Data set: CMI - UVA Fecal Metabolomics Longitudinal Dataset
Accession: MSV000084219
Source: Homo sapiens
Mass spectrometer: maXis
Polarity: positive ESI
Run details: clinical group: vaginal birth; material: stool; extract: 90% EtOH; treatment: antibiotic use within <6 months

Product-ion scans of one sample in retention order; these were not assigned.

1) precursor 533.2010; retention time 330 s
105.0334 (38)
160.9909 (7)
163.0759 (30)
164.0794 (4)
179.0003 (6)
197.0128 (7)
215.0240 (4)
301.1096 (17)
362.1281 (100)
363.1313 (10)
399.1103 (5)
503.1396 (14)
504.1433 (4)
521.1475 (5)

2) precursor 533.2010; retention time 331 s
105.0333 (36)
106.0376 (4)
160.9908 (8)
163.0752 (31)
179.0023 (7)
197.0126 (6)
215.0239 (4)
301.1107 (20)
362.1279 (100)
363.1315 (11)
399.1131 (4)
503.1383 (15)
504.1414 (5)
521.1473 (4)

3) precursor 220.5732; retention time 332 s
77.0405 (9)
78.0400 (5)
105.0036 (7)
105.0338 (100)
106.0373 (9)
108.9767 (8)
117.0012 (8)
150.9841 (5)
160.9972 (6)
161.9949 (7)
179.0013 (39)
197.0103 (11)
198.0181 (10)
215.0245 (12)

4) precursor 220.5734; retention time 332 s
77.0378 (12)
95.0486 (7)
105.0332 (100)
108.9727 (4)
150.9847 (9)
160.9915 (21)
163.0770 (4)
164.9914 (4)
179.0021 (21)
194.9793 (4)
197.0098 (11)
209.0605 (4)
215.0255 (17)
219.0134 (5)

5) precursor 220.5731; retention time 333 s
77.0391 (7)
105.0334 (100)
117.0007 (6)
128.0664 (4)
134.9523 (4)
150.9831 (6)
160.9929 (7)
163.0749 (17)
178.9999 (6)
194.0203 (4)
197.0139 (11)
207.0385 (4)
209.0305 (4)
215.0270 (12)

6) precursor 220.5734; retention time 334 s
77.0387 (15)
94.1189 (3)
105.0331 (100)
124.9739 (3)
132.9787 (4)
150.9980 (3)
159.1183 (3)
160.9912 (5)
163.0750 (6)
172.1278 (3)
179.0023 (13)
197.0126 (14)
209.0640 (6)
215.0253 (4)

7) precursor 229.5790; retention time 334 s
77.0404 (14)
90.9530 (9)
105.0323 (100)
117.9884 (7)
124.1200 (7)
147.9805 (11)
160.9936 (43)
163.0759 (19)
179.0021 (44)
197.0134 (78)
200.0604 (12)
209.0578 (22)
215.0225 (27)
218.0724 (14)

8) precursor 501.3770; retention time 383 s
95.0881 (2)
132.0925 (1)
144.0639 (1)
168.1119 (1)
174.0903 (1)
274.3074 (2)
364.1580 (1)
371.2816 (1)
391.3038 (2)
397.2933 (1)
415.1701 (2)
469.2742 (1)
499.3418 (2)
501.3752 (100)

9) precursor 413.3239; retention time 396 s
80.9489 (6)
94.0517 (5)
95.0441 (6)
117.0681 (14)
141.0898 (5)
147.1177 (7)
151.0074 (7)
200.1068 (5)
247.0921 (5)
352.2006 (5)
395.3662 (5)
398.9410 (6)
411.3640 (6)
413.3250 (100)

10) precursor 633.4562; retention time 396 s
107.0864 (3)
163.9928 (3)
176.1426 (3)
314.1974 (3)
337.1060 (6)
347.2878 (3)
415.2514 (3)
487.1693 (4)
551.1102 (3)
598.3979 (3)
630.2285 (7)
631.4141 (3)
631.4607 (5)
633.4553 (100)

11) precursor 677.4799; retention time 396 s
163.9771 (5)
170.0230 (5)
184.0738 (8)
227.0578 (5)
227.1330 (6)
337.1046 (27)
338.1164 (9)
365.1398 (38)
366.1353 (6)
475.3461 (7)
663.4403 (5)
674.4563 (6)
675.4718 (6)
677.4841 (100)

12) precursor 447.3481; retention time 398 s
86.0979 (44)
123.0822 (50)
133.1031 (52)
143.0693 (98)
147.1182 (60)
175.1550 (72)
179.1059 (53)
225.0767 (63)
383.3367 (58)
401.3429 (75)
429.3459 (100)
444.3591 (61)
445.2396 (71)
445.2902 (73)

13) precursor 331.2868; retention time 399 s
89.0614 (15)
109.0993 (22)
123.1159 (26)
137.1365 (22)
149.0597 (100)
151.1360 (15)
160.8444 (22)
200.0070 (19)
211.0683 (16)
221.2323 (20)
229.0800 (17)
257.2446 (17)
258.8600 (16)
313.2698 (21)

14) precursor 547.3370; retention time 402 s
165.0681 (11)
263.0479 (100)
264.0498 (11)
319.1114 (69)
320.1106 (10)
375.1729 (62)
376.1798 (12)
431.2366 (85)
432.2344 (13)
487.3009 (61)
488.3066 (20)
509.2848 (13)
537.0016 (9)
545.3967 (27)

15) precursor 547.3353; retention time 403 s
165.0672 (6)
263.0473 (60)
264.0518 (11)
319.1096 (68)
320.1129 (10)
375.1761 (54)
376.1726 (8)
431.2341 (100)
432.2397 (15)
433.2319 (6)
487.2981 (74)
488.3018 (32)
509.2736 (9)
545.4036 (19)

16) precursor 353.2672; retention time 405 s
90.0544 (14)
99.0429 (9)
133.9899 (9)
232.1497 (13)
241.1981 (8)
257.1144 (9)
265.2478 (8)
271.2397 (9)
302.1282 (13)
309.2645 (9)
331.2129 (20)
334.7558 (8)
351.2706 (9)
353.2694 (100)

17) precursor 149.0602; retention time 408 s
77.0370 (8)
91.0556 (7)
92.9025 (4)
105.0341 (64)
116.9732 (21)
149.0581 (100)

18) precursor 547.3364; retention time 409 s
95.0101 (9)
165.0694 (21)
263.0484 (54)
264.0515 (14)
319.1110 (65)
320.1093 (9)
375.1747 (48)
376.1769 (15)
431.2334 (100)
432.2417 (18)
487.3000 (90)
488.3037 (42)
509.2876 (8)
545.3943 (19)

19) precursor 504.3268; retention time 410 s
154.1276 (27)
263.0472 (41)
284.2914 (29)
307.1917 (35)
319.1071 (50)
320.1136 (43)
375.1758 (85)
377.1512 (27)
431.2318 (39)
432.2500 (40)
487.2998 (48)
501.3750 (100)
502.3541 (32)
502.4032 (34)

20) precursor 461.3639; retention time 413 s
83.0889 (37)
95.0860 (58)
97.1015 (44)
145.0630 (47)
217.1248 (53)
289.1838 (50)
383.3413 (36)
402.3527 (37)
407.3352 (59)
425.3372 (91)
441.3693 (49)
443.3552 (100)
444.3581 (74)
445.3405 (38)

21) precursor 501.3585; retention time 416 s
112.0852 (4)
125.0722 (4)
133.0670 (4)
135.1203 (4)
151.0782 (4)
171.0987 (4)
206.9884 (3)
215.1300 (4)
263.0479 (8)
311.2582 (4)
328.3061 (4)
375.1881 (5)
499.3483 (5)
501.3589 (100)

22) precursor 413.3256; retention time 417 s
83.0811 (5)
106.0492 (12)
119.0857 (5)
122.0992 (5)
131.0915 (7)
141.9880 (5)
149.0903 (5)
185.0102 (7)
221.1532 (5)
352.1876 (5)
376.3301 (5)
393.3500 (8)
411.3686 (11)
413.3242 (100)

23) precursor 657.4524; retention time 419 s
121.1003 (4)
161.0772 (4)
163.1138 (11)
169.0939 (4)
267.1224 (5)
323.1817 (15)
415.1759 (5)
433.1897 (6)
471.2351 (6)
472.2449 (6)
639.4365 (5)
654.3740 (5)
654.4335 (4)
657.4583 (100)

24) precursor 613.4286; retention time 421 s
97.0995 (4)
120.0838 (3)
269.1412 (3)
282.2422 (3)
293.2112 (3)
394.3549 (5)
411.3611 (3)
412.3706 (6)
442.7137 (3)
595.4490 (3)
610.3600 (5)
611.4132 (5)
611.4310 (4)
613.4271 (100)

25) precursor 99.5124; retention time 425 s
78.9963 (6)
83.9982 (5)
85.0451 (4)
87.0060 (8)
88.0049 (59)
89.0001 (4)
97.0106 (100)
98.0096 (6)

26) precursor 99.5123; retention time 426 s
78.9999 (7)
79.9954 (5)
88.0033 (36)
89.0006 (5)
96.0057 (6)
97.0101 (100)
98.0090 (22)

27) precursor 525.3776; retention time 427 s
103.0694 (5)
122.0613 (6)
123.0784 (6)
163.1107 (6)
189.9777 (7)
210.0849 (6)
245.1396 (12)
283.1995 (6)
319.1050 (6)
358.7350 (7)
428.3730 (8)
522.3071 (8)
523.3372 (6)
525.3781 (100)

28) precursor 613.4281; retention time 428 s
83.0873 (5)
117.0421 (4)
147.0779 (5)
149.1071 (6)
158.1224 (5)
231.1111 (5)
257.1478 (5)
265.1924 (4)
293.2167 (4)
309.1250 (7)
317.1721 (6)
460.7773 (4)
594.5011 (4)
613.4306 (100)

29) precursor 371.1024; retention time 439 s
91.0559 (44)
196.9701 (23)
214.9883 (36)
250.9751 (26)
267.0056 (24)
268.9817 (71)
285.0118 (100)
300.0558 (28)
303.0176 (29)
331.2978 (27)
355.0272 (27)
355.0686 (69)
356.0780 (24)
369.1950 (29)

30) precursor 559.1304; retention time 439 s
81.0683 (11)
106.0655 (8)
131.0852 (8)
136.0651 (14)
207.1069 (10)
223.0644 (10)
225.0697 (13)
226.0391 (8)
227.0326 (9)
244.1778 (8)
301.0632 (12)
357.0638 (14)
371.1031 (8)
559.1306 (100)

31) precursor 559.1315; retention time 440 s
81.0718 (10)
110.1053 (5)
130.0492 (5)
130.9809 (5)
133.1003 (8)
206.9883 (5)
299.0634 (7)
301.0645 (9)
314.2737 (6)
357.0735 (6)
498.1379 (5)
515.9363 (6)
557.4014 (6)
559.1351 (100)

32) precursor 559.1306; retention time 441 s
81.0703 (16)
124.0854 (9)
153.0747 (9)
227.0442 (16)
227.1473 (11)
269.1408 (12)
294.1106 (12)
300.8123 (11)
355.0733 (9)
411.3638 (10)
539.4114 (11)
557.3751 (17)
557.4136 (21)
559.1348 (100)

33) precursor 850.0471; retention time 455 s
175.9891 (7)
216.9524 (5)
227.9242 (3)
228.9081 (3)
236.9599 (3)
297.9281 (5)
317.9380 (5)
337.1106 (5)
359.9436 (5)
451.9514 (3)
675.9760 (6)
807.9996 (100)
809.0069 (20)
850.0579 (14)

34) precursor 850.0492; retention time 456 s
227.9275 (18)
228.9093 (5)
245.9353 (8)
248.9149 (8)
297.9328 (5)
319.9320 (6)
320.9203 (5)
543.9548 (12)
563.9667 (10)
675.9832 (14)
676.9872 (5)
808.0059 (100)
809.0023 (25)
850.0540 (15)

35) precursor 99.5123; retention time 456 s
78.9990 (23)
79.9983 (10)
88.0034 (48)
89.0030 (17)
93.0001 (11)
97.0085 (100)
98.0085 (22)

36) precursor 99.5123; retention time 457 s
79.0006 (19)
82.0614 (6)
83.9977 (13)
88.0037 (51)
97.0099 (100)
98.0087 (10)

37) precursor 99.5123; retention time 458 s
75.9439 (7)
78.9979 (31)
79.9958 (16)
83.9987 (13)
87.0055 (10)
87.9407 (9)
88.0045 (63)
88.9998 (16)
89.0583 (2)
97.0092 (100)
98.0011 (8)

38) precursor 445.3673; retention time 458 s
81.0706 (80)
105.0732 (85)
111.0821 (42)
133.0378 (42)
133.1002 (62)
136.1198 (57)
145.0992 (97)
147.1161 (85)
164.9816 (43)
171.1204 (60)
231.2116 (48)
287.1959 (60)
411.3380 (72)
427.3568 (100)

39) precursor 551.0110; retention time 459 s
95.0076 (51)
115.9646 (100)
117.9595 (45)
133.0842 (33)
133.9773 (38)
165.1017 (26)
169.1254 (22)
226.9992 (27)
397.3673 (31)
425.9749 (33)
471.9783 (29)
527.9971 (100)
536.9725 (28)
549.3703 (54)

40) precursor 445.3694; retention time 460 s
79.0539 (20)
83.0840 (20)
93.0700 (31)
97.0644 (20)
106.0496 (28)
121.1013 (23)
131.0857 (37)
167.1111 (23)
171.1124 (23)
199.1464 (21)
409.3467 (47)
427.3614 (32)
443.3317 (32)
445.3708 (100)

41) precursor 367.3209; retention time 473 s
81.0714 (5)
83.0856 (6)
85.1041 (5)
95.0844 (5)
123.1200 (5)
135.1194 (5)
245.1078 (3)
331.3355 (4)
349.3546 (4)
365.0777 (4)
365.1386 (100)
365.1830 (4)
365.2758 (4)
367.3203 (90)

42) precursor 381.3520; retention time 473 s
81.0720 (81)
83.0849 (33)
95.0829 (53)
97.0644 (34)
97.1027 (40)
111.1180 (38)
125.1340 (29)
135.1184 (31)
139.1126 (34)
145.1014 (100)
159.1210 (45)
173.1336 (31)
199.1562 (33)
217.1996 (31)

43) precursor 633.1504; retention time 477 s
81.0702 (5)
223.0582 (6)
223.0764 (5)
301.0563 (7)
356.0623 (6)
357.0698 (14)
373.0787 (7)
373.1069 (9)
414.3006 (5)
431.0802 (6)
478.4936 (5)
494.4987 (46)
495.5012 (13)
633.1536 (100)

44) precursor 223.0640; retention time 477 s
84.9442 (36)
85.0657 (35)
96.9383 (29)
99.9679 (29)
114.9542 (29)
147.0294 (34)
151.0231 (36)
155.9756 (32)
159.9442 (32)
164.9875 (39)
183.9745 (29)
191.0084 (100)
207.0330 (100)
209.0199 (59)

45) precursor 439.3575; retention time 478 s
81.0729 (5)
91.0551 (4)
95.0858 (5)
111.0791 (4)
120.0815 (4)
121.1027 (10)
123.1163 (8)
145.1028 (8)
163.1111 (10)
173.1298 (5)
175.1462 (7)
203.1386 (6)
261.1848 (4)
439.3576 (100)

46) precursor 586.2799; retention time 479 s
210.0855 (13)
211.0856 (14)
229.1363 (14)
239.1203 (13)
271.1091 (13)
273.1274 (18)
286.1350 (51)
287.1410 (14)
288.1483 (24)
299.0698 (14)
299.1391 (100)
300.1434 (28)
301.1560 (93)
586.2812 (18)

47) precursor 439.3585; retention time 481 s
115.0557 (6)
123.1190 (15)
131.0852 (10)
133.0995 (6)
134.1085 (6)
137.0874 (7)
137.1313 (10)
148.1269 (6)
149.0954 (10)
155.1109 (7)
161.1320 (9)
177.1608 (8)
187.1496 (7)
439.3606 (100)

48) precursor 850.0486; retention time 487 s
182.9676 (5)
236.9593 (7)
245.9338 (5)
246.9204 (8)
250.9133 (4)
388.9828 (4)
523.9592 (4)
563.9647 (6)
675.9822 (13)
684.6429 (4)
807.8972 (4)
808.0050 (100)
808.9995 (25)
850.0577 (6)

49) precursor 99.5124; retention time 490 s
76.9320 (6)
78.9993 (34)
88.0039 (46)
89.0046 (21)
91.0068 (11)
93.0014 (8)
97.0105 (100)
98.0077 (26)

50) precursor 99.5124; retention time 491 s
78.9985 (27)
79.9958 (8)
83.9962 (16)
84.9439 (7)
88.0077 (34)
93.0039 (17)
97.0099 (100)
98.0097 (41)

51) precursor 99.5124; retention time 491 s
78.9983 (37)
79.0151 (8)
80.9729 (4)
88.0041 (71)
89.0030 (14)
92.9480 (6)
96.0094 (8)
97.0104 (100)
98.0077 (11)

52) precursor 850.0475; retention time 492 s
227.9268 (7)
245.9373 (5)
247.9323 (4)
248.9156 (5)
319.9355 (5)
471.9524 (4)
543.9661 (3)
563.9727 (5)
655.9640 (6)
665.6381 (5)
675.9792 (21)
807.9996 (100)
809.0062 (14)
850.0511 (8)

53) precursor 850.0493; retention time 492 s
212.9169 (6)
227.9270 (9)
228.9158 (5)
230.9243 (6)
243.9389 (4)
246.9223 (8)
248.9198 (6)
250.9104 (6)
451.9432 (6)
523.9594 (6)
675.9860 (17)
808.0015 (100)
809.0103 (15)
850.0432 (13)

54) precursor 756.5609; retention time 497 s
117.0866 (2)
184.0768 (2)
208.1198 (2)
244.1672 (3)
277.1003 (2)
286.1734 (2)
445.2071 (2)
502.3209 (2)
503.3295 (3)
564.3893 (2)
708.4575 (2)
738.7997 (2)
753.5454 (3)
756.5627 (100)

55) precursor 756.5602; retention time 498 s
79.0657 (3)
135.0801 (3)
184.0741 (3)
214.1105 (3)
244.1767 (3)
255.1555 (3)
338.9741 (3)
355.1792 (3)
371.2450 (3)
387.2422 (3)
396.9433 (3)
431.3615 (3)
595.5413 (3)
756.5606 (100)

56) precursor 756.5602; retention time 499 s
87.0422 (6)
123.0399 (6)
132.9797 (7)
144.1185 (6)
167.0871 (6)
175.1321 (8)
184.0695 (7)
186.1259 (10)
226.1533 (6)
262.2556 (6)
447.2805 (9)
572.5403 (8)
754.5035 (7)
756.5593 (100)

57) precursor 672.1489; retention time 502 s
81.0300 (43)
85.0998 (30)
115.0722 (37)
117.0922 (100)
118.0913 (42)
193.1334 (26)
195.1489 (35)
215.1414 (43)
233.1720 (27)
240.2634 (29)
494.4958 (44)
505.3434 (29)
512.5129 (39)
513.5043 (29)

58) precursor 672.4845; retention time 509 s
81.0303 (35)
97.0643 (24)
99.0787 (27)
108.0859 (92)
115.0740 (50)
117.0903 (100)
137.1048 (35)
166.1272 (26)
175.1338 (39)
184.0737 (58)
186.1234 (33)
357.0622 (21)
389.2547 (20)
563.3785 (46)

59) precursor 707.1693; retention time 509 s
184.0771 (25)
223.0664 (11)
225.0439 (15)
227.0256 (7)
251.9679 (7)
281.0553 (7)
285.0101 (9)
298.0860 (8)
358.0712 (9)
365.1354 (18)
372.1026 (8)
373.1029 (11)
704.5737 (8)
707.1663 (100)

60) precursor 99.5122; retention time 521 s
78.9977 (7)
80.9401 (4)
83.9997 (8)
87.0031 (7)
88.0050 (37)
96.9867 (5)
97.0088 (100)
98.0071 (21)

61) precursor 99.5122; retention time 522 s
76.9309 (3)
78.9983 (18)
88.0046 (61)
89.0015 (18)
97.0099 (100)
97.9554 (5)
97.9767 (7)
98.0061 (46)

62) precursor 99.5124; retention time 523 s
79.0005 (28)
88.0040 (73)
89.0019 (30)
97.0097 (100)
97.9543 (4)
98.0066 (36)

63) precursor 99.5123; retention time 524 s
78.9992 (20)
79.9849 (7)
80.9389 (3)
81.8784 (3)
83.9945 (4)
88.0038 (46)
88.9992 (6)
92.9418 (4)
97.0091 (100)
98.0069 (36)

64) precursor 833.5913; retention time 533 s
81.0310 (78)
99.0811 (81)
115.0745 (34)
117.0903 (100)
175.1345 (57)
186.1246 (63)
389.2532 (38)
447.2956 (86)
505.3363 (82)
563.3754 (39)
621.4182 (58)
679.4634 (62)
737.5027 (39)
795.5458 (50)

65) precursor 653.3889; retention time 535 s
79.0527 (5)
116.0626 (4)
119.0844 (9)
186.1184 (6)
197.0762 (5)
241.2763 (5)
264.2687 (11)
307.1147 (5)
325.2136 (5)
337.1079 (100)
338.1080 (24)
632.6497 (7)
633.6406 (5)
653.3883 (85)

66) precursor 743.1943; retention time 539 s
149.0453 (24)
167.0572 (23)
225.0425 (23)
239.0930 (15)
262.2535 (19)
281.0549 (17)
299.0631 (100)
300.0629 (20)
359.0291 (27)
415.0356 (29)
429.0889 (17)
503.1100 (18)
584.5604 (18)
741.4408 (34)

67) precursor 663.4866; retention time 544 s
251.0515 (9)
327.0829 (18)
383.1398 (22)
421.2708 (10)
439.2061 (28)
495.2694 (20)
496.2644 (7)
551.3254 (14)
576.4615 (14)
577.4578 (7)
607.3911 (25)
608.3911 (7)
661.5530 (6)
663.4911 (100)

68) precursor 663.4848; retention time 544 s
147.1174 (8)
327.0800 (35)
328.0828 (7)
383.1346 (23)
384.1447 (6)
421.2670 (8)
439.2007 (24)
440.2078 (7)
495.2628 (20)
551.3219 (10)
576.4615 (15)
607.3924 (39)
608.3954 (19)
663.4893 (100)

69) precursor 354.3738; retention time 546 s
88.0740 (3)
97.0871 (3)
102.0921 (9)
103.0783 (4)
137.0965 (3)
150.0603 (4)
155.0388 (3)
209.8824 (3)
221.1245 (3)
295.0944 (3)
312.9075 (3)
339.2351 (6)
352.3574 (3)
354.3762 (100)

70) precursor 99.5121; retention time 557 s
79.0029 (13)
88.0044 (72)
89.0011 (26)
97.0105 (100)

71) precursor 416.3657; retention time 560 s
113.1369 (5)
123.0774 (9)
149.0605 (8)
149.0988 (7)
150.0645 (9)
151.0762 (93)
152.0815 (5)
163.0757 (6)
177.0892 (5)
191.1092 (8)
193.1229 (5)
219.1344 (5)
315.2651 (6)
416.3673 (100)

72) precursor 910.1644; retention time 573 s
87.0433 (44)
99.0801 (48)
101.0954 (11)
108.0858 (48)
115.0748 (36)
117.0902 (100)
137.1067 (40)
157.1216 (15)
166.1284 (24)
173.1155 (11)
175.1336 (63)
176.1390 (12)
204.1542 (19)
233.1765 (50)

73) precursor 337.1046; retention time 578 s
111.0803 (6)
111.1148 (4)
132.9798 (5)
133.0959 (4)
137.0640 (4)
161.1269 (4)
180.1131 (4)
191.1694 (4)
245.1909 (4)
247.1312 (4)
321.3164 (5)
322.3217 (5)
335.1844 (5)
337.1047 (100)

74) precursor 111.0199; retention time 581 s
78.9980 (9)
83.0456 (3)
83.9965 (8)
84.9933 (3)
88.0035 (83)
89.0023 (17)
90.0004 (4)
96.0080 (3)
96.9743 (3)
97.0092 (100)
98.0067 (39)
98.9989 (5)
106.0151 (44)
107.0108 (6)

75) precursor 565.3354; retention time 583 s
123.0834 (5)
139.1214 (4)
262.2544 (4)
276.1569 (4)
281.2920 (6)
282.2853 (10)
284.2944 (11)
299.3088 (6)
302.3018 (5)
309.3282 (4)
310.3102 (11)
326.2698 (4)
550.5696 (6)
565.3340 (100)

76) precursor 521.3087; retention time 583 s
99.0451 (3)
109.1011 (3)
115.0721 (3)
133.1021 (4)
157.0841 (3)
225.0433 (6)
264.2700 (3)
281.0521 (5)
288.2906 (3)
299.0652 (4)
355.2021 (3)
416.0323 (3)
519.4095 (3)
521.3087 (100)

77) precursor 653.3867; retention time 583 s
87.0450 (4)
119.0479 (4)
132.1034 (4)
155.0331 (4)
181.1146 (5)
209.1363 (5)
264.2663 (10)
266.2921 (4)
284.2976 (7)
324.0319 (4)
337.1083 (29)
338.1114 (15)
440.7591 (5)
653.3871 (100)

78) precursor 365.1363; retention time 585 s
105.0296 (4)
119.0836 (4)
123.0815 (4)
138.9964 (4)
143.0840 (5)
189.1302 (4)
199.0276 (4)
199.1484 (4)
269.0668 (5)
289.1240 (4)
307.1145 (4)
320.0935 (4)
363.1657 (6)
365.1386 (100)

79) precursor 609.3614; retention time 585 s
87.0423 (5)
91.0559 (4)
107.0893 (4)
109.1013 (7)
121.1029 (5)
158.8605 (4)
199.1181 (4)
209.1328 (4)
273.1789 (5)
306.2789 (5)
355.0681 (7)
607.3374 (5)
607.5493 (5)
609.3631 (100)

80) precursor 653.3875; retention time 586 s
109.0992 (4)
174.0787 (4)
176.0672 (4)
199.0585 (5)
227.0928 (3)
233.1900 (4)
245.0347 (4)
283.2622 (4)
337.1057 (30)
338.1071 (9)
339.1952 (4)
387.1955 (4)
651.4799 (4)
653.3863 (100)

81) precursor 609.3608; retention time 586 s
109.1005 (7)
117.0899 (7)
131.0840 (7)
137.1086 (7)
166.1228 (4)
175.1331 (5)
181.9980 (4)
185.1519 (4)
213.1645 (4)
216.1767 (4)
271.1500 (4)
313.2818 (4)
577.5172 (6)
609.3605 (100)

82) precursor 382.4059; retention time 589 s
88.0769 (5)
89.0600 (5)
102.0919 (8)
123.0451 (9)
125.1315 (10)
133.1050 (5)
145.1049 (11)
149.1292 (5)
168.9055 (5)
213.0407 (8)
241.0739 (5)
321.3183 (6)
357.1961 (9)
382.4031 (100)

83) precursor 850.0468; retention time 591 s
212.9155 (4)
227.9290 (4)
228.9089 (4)
245.9358 (10)
246.9277 (4)
248.9145 (3)
299.9292 (4)
451.9434 (4)
543.9687 (5)
675.9758 (10)
684.6592 (5)
808.0008 (100)
808.9965 (22)
850.0391 (11)

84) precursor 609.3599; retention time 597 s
97.0637 (3)
139.1155 (3)
155.0720 (4)
161.1401 (4)
197.0805 (3)
264.2692 (5)
284.1796 (3)
284.2635 (5)
309.3261 (4)
316.0669 (5)
537.2717 (3)
590.5806 (3)
606.5508 (7)
609.3618 (100)

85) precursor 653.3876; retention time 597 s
79.0670 (7)
81.0306 (8)
108.0871 (14)
132.9831 (7)
191.0026 (6)
287.1134 (6)
293.1750 (6)
337.1066 (72)
338.0267 (6)
338.1069 (11)
341.1517 (6)
445.2809 (7)
621.4031 (6)
653.3900 (100)

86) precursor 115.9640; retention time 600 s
81.3116 (5)
98.0586 (12)
100.9934 (8)
115.9631 (100)
